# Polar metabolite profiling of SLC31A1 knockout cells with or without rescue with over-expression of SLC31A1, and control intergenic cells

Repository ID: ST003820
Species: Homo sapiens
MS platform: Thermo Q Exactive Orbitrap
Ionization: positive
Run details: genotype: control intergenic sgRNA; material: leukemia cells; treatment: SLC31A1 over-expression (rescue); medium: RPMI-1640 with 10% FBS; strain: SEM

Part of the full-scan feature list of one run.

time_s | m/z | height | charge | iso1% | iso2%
41 | 248.114 | 1.0e6 | - | - | -
41 | 251.125 | 1.0e6 | - | - | -
41 | 186.123 | 1.0e6 | - | - | -
41 | 143.093 | 1.0e6 | - | - | -
41 | 225.134 | 1.0e6 | - | - | -
41 | 226.130 | 9.6e5 | - | - | -
41 | 245.115 | 9.5e5 | - | - | -
41 | 118.061 | 9.5e5 | - | - | -
41 | 211.082 | 9.4e5 | - | - | -
41 | 215.114 | 9.4e5 | - | - | -
41 | 100.087 | 9.4e5 | - | - | -
41 | 166.108 | 9.3e5 | - | - | -
41 | 212.103 | 9.3e5 | - | - | -
41 | 114.055 | 9.1e5 | - | - | -
41 | 254.125 | 9.1e5 | - | - | -
41 | 246.135 | 9.1e5 | - | - | -
41 | 221.114 | 9.0e5 | - | - | -
41 | 187.098 | 8.9e5 | - | - | -
41 | 157.108 | 8.9e5 | - | - | -
41 | 234.098 | 8.8e5 | - | - | -
41 | 152.118 | 8.8e5 | - | - | -
41 | 159.087 | 8.7e5 | - | - | -
41 | 204.088 | 8.7e5 | - | - | -
41 | 198.123 | 8.7e5 | - | - | -
41 | 184.072 | 8.7e5 | - | - | -
41 | 182.129 | 8.6e5 | - | - | -
41 | 262.130 | 8.5e5 | - | - | -
41 | 235.119 | 8.5e5 | - | - | -
41 | 99.066 | 8.4e5 | - | - | -
41 | 277.141 | 8.3e5 | - | - | -
41 | 84.056 | 8.3e5 | - | - | -
41 | 162.102 | 8.3e5 | - | - | -
41 | 261.146 | 8.2e5 | - | - | -
41 | 167.129 | 8.2e5 | - | - | -
41 | 203.093 | 8.1e5 | - | - | -
41 | 127.098 | 8.1e5 | - | - | -
41 | 166.061 | 8.0e5 | - | - | -
41 | 210.135 | 7.9e5 | - | - | -
41 | 229.119 | 7.9e5 | - | - | -
41 | 231.135 | 7.8e5 | - | - | -
41 | 217.108 | 7.8e5 | - | - | -
41 | 209.139 | 7.7e5 | - | - | -
41 | 203.104 | 7.6e5 | - | - | -
41 | 153.066 | 7.5e5 | - | - | -
41 | 171.076 | 7.4e5 | - | - | -
41 | 237.134 | 7.3e5 | - | - | -
41 | 249.146 | 7.2e5 | - | - | -
41 | 252.145 | 7.1e5 | - | - | -
41 | 230.103 | 7.1e5 | - | - | -
41 | 145.061 | 7.1e5 | - | - | -
41 | 264.145 | 7.1e5 | - | - | -
41 | 249.109 | 7.1e5 | - | - | -
41 | 219.099 | 7.0e5 | - | - | -
41 | 196.083 | 7.0e5 | - | - | -
41 | 180.124 | 6.9e5 | - | - | -
41 | 244.119 | 6.9e5 | - | - | -
41 | 111.079 | 6.9e5 | - | - | -
41 | 191.129 | 6.8e5 | - | - | -
41 | 273.146 | 6.6e5 | - | - | -
41 | 127.061 | 6.6e5 | - | - | -
41 | 237.098 | 6.6e5 | - | - | -
41 | 121.076 | 6.6e5 | - | - | -
41 | 168.088 | 6.4e5 | - | - | -
41 | 205.119 | 6.4e5 | - | - | -
41 | 171.124 | 6.4e5 | - | - | -
41 | 120.055 | 6.3e5 | - | - | -
41 | 208.108 | 6.3e5 | - | - | -
41 | 219.135 | 6.2e5 | - | - | -
41 | 91.050 | 6.2e5 | - | - | -
41 | 214.109 | 6.2e5 | - | - | -
41 | 85.040 | 6.1e5 | - | - | -
41 | 221.139 | 6.1e5 | - | - | -
41 | 123.091 | 6.1e5 | - | - | -
41 | 271.130 | 6.0e5 | - | - | -
41 | 218.140 | 6.0e5 | - | - | -
41 | 243.135 | 5.9e5 | - | - | -
41 | 206.140 | 5.9e5 | - | - | -
41 | 173.082 | 5.9e5 | - | - | -
41 | 157.061 | 5.9e5 | - | - | -
41 | 176.082 | 5.8e5 | - | - | -
41 | 289.141 | 5.8e5 | - | - | -
41 | 236.150 | 5.8e5 | - | - | -
41 | 164.118 | 5.7e5 | - | - | -
41 | 190.097 | 5.7e5 | - | - | -
41 | 192.113 | 5.5e5 | - | - | -
41 | 231.099 | 5.4e5 | - | - | -
41 | 158.129 | 5.4e5 | - | - | -
41 | 233.103 | 5.4e5 | - | - | -
41 | 210.124 | 5.4e5 | - | - | -
41 | 268.104 | 5.2e5 | - | - | -
41 | 150.077 | 5.0e5 | - | - | -
41 | 208.083 | 5.0e5 | - | - | -
41 | 215.104 | 4.9e5 | - | - | -
41 | 223.083 | 4.9e5 | - | - | -
41 | 201.113 | 4.8e5 | - | - | -
41 | 100.039 | 4.8e5 | - | - | -
41 | 286.141 | 4.8e5 | - | - | -
41 | 116.070 | 4.7e5 | - | - | -
41 | 260.114 | 4.7e5 | - | - | -
41 | 159.113 | 4.6e5 | - | - | -
41 | 228.124 | 4.6e5 | - | - | -
41 | 143.118 | 4.6e5 | - | - | -
41 | 250.093 | 4.5e5 | - | - | -
41 | 135.055 | 4.5e5 | - | - | -
41 | 257.114 | 4.4e5 | - | - | -
41 | 258.135 | 4.4e5 | - | - | -
41 | 178.072 | 4.3e5 | - | - | -
41 | 107.060 | 4.2e5 | - | - | -
41 | 185.092 | 3.9e5 | - | - | -
41 | 224.103 | 3.9e5 | - | - | -
41 | 191.104 | 3.9e5 | - | - | -
41 | 249.135 | 3.8e5 | - | - | -
41 | 203.129 | 3.7e5 | - | - | -
41 | 245.150 | 3.7e5 | - | - | -
41 | 255.135 | 3.5e5 | - | - | -
41 | 88.050 | 3.2e5 | - | - | -
41 | 96.056 | 3.0e5 | - | - | -
52 | 155.093 | 3.2e6 | - | - | -
52 | 156.077 | 3.0e6 | - | - | -
52 | 170.092 | 2.7e6 | - | - | -
52 | 181.108 | 2.3e6 | - | - | -
52 | 197.103 | 1.8e6 | - | - | -
52 | 168.113 | 1.8e6 | - | - | -
52 | 194.104 | 1.7e6 | - | - | -
52 | 208.119 | 1.6e6 | - | - | -
52 | 182.092 | 1.4e6 | - | - | -
52 | 158.092 | 1.3e6 | - | - | -
52 | 232.119 | 1.3e6 | - | - | -
52 | 184.108 | 1.3e6 | - | - | -
52 | 211.119 | 1.2e6 | - | - | -
52 | 205.108 | 1.2e6 | - | - | -
52 | 185.103 | 1.1e6 | - | - | -
52 | 124.051 | 1.1e6 | - | - | -
52 | 236.114 | 1.1e6 | - | - | -
52 | 171.088 | 1.0e6 | - | - | -
52 | 218.104 | 1.0e6 | - | - | -
52 | 195.124 | 9.7e5 | - | - | -
52 | 178.098 | 9.4e5 | - | - | -
52 | 224.114 | 9.1e5 | - | - | -
52 | 223.119 | 8.4e5 | - | - | -
52 | 172.108 | 8.4e5 | - | - | -
52 | 217.120 | 8.2e5 | - | - | -
52 | 212.114 | 8.1e5 | - | - | -
52 | 250.130 | 8.0e5 | - | - | -
52 | 234.135 | 8.0e5 | - | - | -
52 | 233.115 | 7.9e5 | - | - | -
52 | 182.104 | 7.4e5 | - | - | -
52 | 180.113 | 7.3e5 | - | - | -
52 | 137.071 | 7.3e5 | - | - | -
52 | 210.099 | 7.2e5 | - | - | -
52 | 221.103 | 7.2e5 | - | - | -
52 | 181.072 | 7.0e5 | - | - | -
52 | 238.130 | 7.0e5 | - | - | -
52 | 222.099 | 6.9e5 | - | - | -
52 | 196.108 | 6.8e5 | - | - | -
52 | 199.119 | 6.8e5 | - | - | -
52 | 259.130 | 6.8e5 | - | - | -
52 | 198.099 | 6.8e5 | - | - | -
52 | 247.130 | 6.5e5 | - | - | -
52 | 199.083 | 6.4e5 | - | - | -
52 | 198.087 | 6.3e5 | - | - | -
52 | 157.097 | 6.1e5 | - | - | -
52 | 200.103 | 6.0e5 | - | - | -
52 | 248.114 | 5.9e5 | - | - | -
52 | 225.098 | 5.7e5 | - | - | -
52 | 235.130 | 5.7e5 | - | - | -
52 | 252.109 | 5.6e5 | - | - | -
52 | 226.130 | 5.6e5 | - | - | -
52 | 245.115 | 5.6e5 | - | - | -
52 | 225.135 | 5.2e5 | - | - | -
52 | 160.072 | 5.1e5 | - | - | -
52 | 219.124 | 5.1e5 | - | - | -
52 | 262.130 | 4.8e5 | - | - | -
52 | 198.124 | 4.7e5 | - | - | -
52 | 246.135 | 4.7e5 | - | - | -
52 | 201.098 | 4.6e5 | - | - | -
52 | 141.085 | 4.4e5 | - | - | -
52 | 166.061 | 4.2e5 | - | - | -
52 | 186.124 | 4.1e5 | - | - | -
52 | 196.083 | 4.1e5 | - | - | -
52 | 182.129 | 4.1e5 | - | - | -
52 | 209.140 | 4.0e5 | - | - | -
52 | 138.086 | 3.8e5 | - | - | -
52 | 261.146 | 3.7e5 | - | - | -
52 | 191.104 | 3.0e5 | - | - | -
52 | 276.146 | 2.9e5 | - | - | -
52 | 189.077 | 2.5e5 | - | - | -
59 | 128.118 | 1.9e6 | - | - | -
59 | 284.070 | 4.7e5 | - | - | -
59 | 86.084 | 4.3e5 | - | - | -
62 | 119.082 | 1.5e6 | - | - | -
62 | 199.217 | 3.1e5 | - | - | -
67 | 131.082 | 3.4e6 | - | - | -
67 | 114.066 | 3.3e6 | - | - | -
67 | 193.108 | 3.3e6 | - | - | -
67 | 169.108 | 3.2e6 | - | - | -
67 | 139.098 | 3.1e6 | - | - | -
67 | 181.108 | 3.0e6 | - | - | -
67 | 115.087 | 3.0e6 | - | - | -
67 | 197.103 | 2.6e6 | - | - | -
